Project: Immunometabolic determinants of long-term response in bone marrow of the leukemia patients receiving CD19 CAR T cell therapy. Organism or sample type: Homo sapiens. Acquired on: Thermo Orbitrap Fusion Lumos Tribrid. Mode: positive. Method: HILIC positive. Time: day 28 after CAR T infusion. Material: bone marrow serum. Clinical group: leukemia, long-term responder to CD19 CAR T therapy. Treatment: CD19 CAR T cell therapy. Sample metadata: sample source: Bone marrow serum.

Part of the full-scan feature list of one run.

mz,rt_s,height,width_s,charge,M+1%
83.0603,3,1.7e6,2,-,-
244.1908,3,1.1e6,12,1,13
311.1856,3,7.3e5,4,-,-
271.0142,3,7.1e5,6,-,-
208.1696,3,5.8e5,54,-,-
222.1126,3,4.9e5,54,-,-
172.1332,3,4.8e5,6,-,-
123.0804,3,4.8e5,55,-,-
294.2065,3,3.4e5,5,-,-
173.1325,3,3.2e5,11,-,-
149.0597,3,2.7e5,4,-,-
135.0440,3,2.7e5,27,-,-
178.2894,3,2.6e5,5,-,-
301.0895,3,2.4e5,54,-,-
163.1481,3,2.4e5,6,-,-
109.0648,3,2.4e5,7,-,-
130.0862,3,2.1e5,54,-,-
101.0597,3,2.1e5,5,-,-
153.0910,3,2.0e5,9,-,-
152.0707,3,2.0e5,3,-,-
242.2116,3,2.0e5,40,-,-
230.1752,3,1.8e5,13,-,-
163.0753,3,1.8e5,4,-,-
332.1491,3,1.7e5,13,-,-
209.1171,3,1.7e5,6,-,-
515.4128,3,1.7e5,3,-,-
135.0804,3,1.7e5,3,-,-
408.3086,3,1.6e5,6,-,-
214.1801,3,1.6e5,6,-,-
228.1959,3,1.9e6,13,-,-
194.1175,3,1.2e6,54,-,-
112.0757,3,5.4e5,21,-,-
198.1852,3,3.8e5,10,-,-
232.9982,3,3.8e5,48,-,-
258.2065,3,3.5e5,54,-,-
211.9932,3,3.4e5,48,-,-
97.0648,3,3.2e5,49,-,-
191.1431,3,3.1e5,7,-,-
92.0369,3,2.5e5,54,-,-
142.1226,3,2.4e5,6,-,-
354.3366,3,2.2e5,13,-,-
270.2426,3,2.0e5,18,-,-
209.1536,4,8.8e5,10,-,-
148.0968,4,4.4e5,51,-,-
166.0975,4,4.3e5,55,-,-
147.0805,4,3.6e5,54,-,-
338.1575,4,3.5e5,51,-,-
214.9875,4,3.3e5,47,-,-
267.1421,4,2.7e5,54,-,-
207.1240,4,2.6e5,54,-,-
106.0862,4,2.4e5,49,-,-
179.1179,4,2.0e5,53,-,-
191.0703,5,2.3e5,54,-,-
121.0648,5,4.2e5,54,-,-
362.1573,5,3.4e5,54,-,-
264.1809,5,1.9e5,53,-,-
537.1912,6,2.7e5,52,-,-
287.1101,6,1.9e5,54,-,-
124.0869,9,1.6e6,8,-,-
199.0012,10,4.0e5,54,-,-
230.1400,10,3.5e5,54,-,-
234.1490,10,1.9e5,54,-,-
274.2740,10,1.7e5,54,-,-
102.1277,10,6.9e5,13,-,-
200.9966,10,1.9e5,22,-,-
74.0964,11,1.6e6,14,-,-
261.1600,11,3.8e5,54,-,-
291.2532,12,3.8e5,54,-,-
186.9948,12,3.0e5,2,-,-
261.1312,12,2.7e5,9,-,-
124.0869,12,1.8e6,5,-,-
266.1653,13,9.0e5,54,-,-
250.0253,13,3.8e5,48,-,-
256.3000,13,2.8e5,54,-,-
308.2797,13,2.3e5,54,-,-
363.1802,14,2.1e5,47,-,-
102.1277,16,6.4e5,3,-,-
186.9949,16,2.4e5,5,-,-
396.1989,17,1.7e5,52,-,-
281.1396,17,1.6e5,41,-,-
280.1543,17,3.6e5,54,-,-
251.1853,19,2.5e5,54,-,-
377.1663,20,1.4e6,56,-,-
296.1317,20,1.8e5,35,-,-
124.0869,20,1.5e6,2,-,-
83.0603,21,1.7e6,2,-,-
262.1440,21,7.1e5,53,-,-
80.1310,22,5.1e5,54,-,-
124.0869,23,1.7e6,3,-,-
328.1097,23,2.7e5,54,-,-
254.0179,23,2.0e5,41,-,-
330.2639,23,2.2e5,54,-,-
295.1372,24,3.2e5,54,-,-
271.0952,24,1.9e5,12,-,-
248.1282,25,3.9e5,54,-,-
264.1381,25,1.7e5,25,-,-
289.2569,26,3.4e5,54,-,-
208.9987,26,2.1e5,47,-,-
102.1277,27,7.0e5,13,-,-
280.1365,27,6.2e5,54,-,-
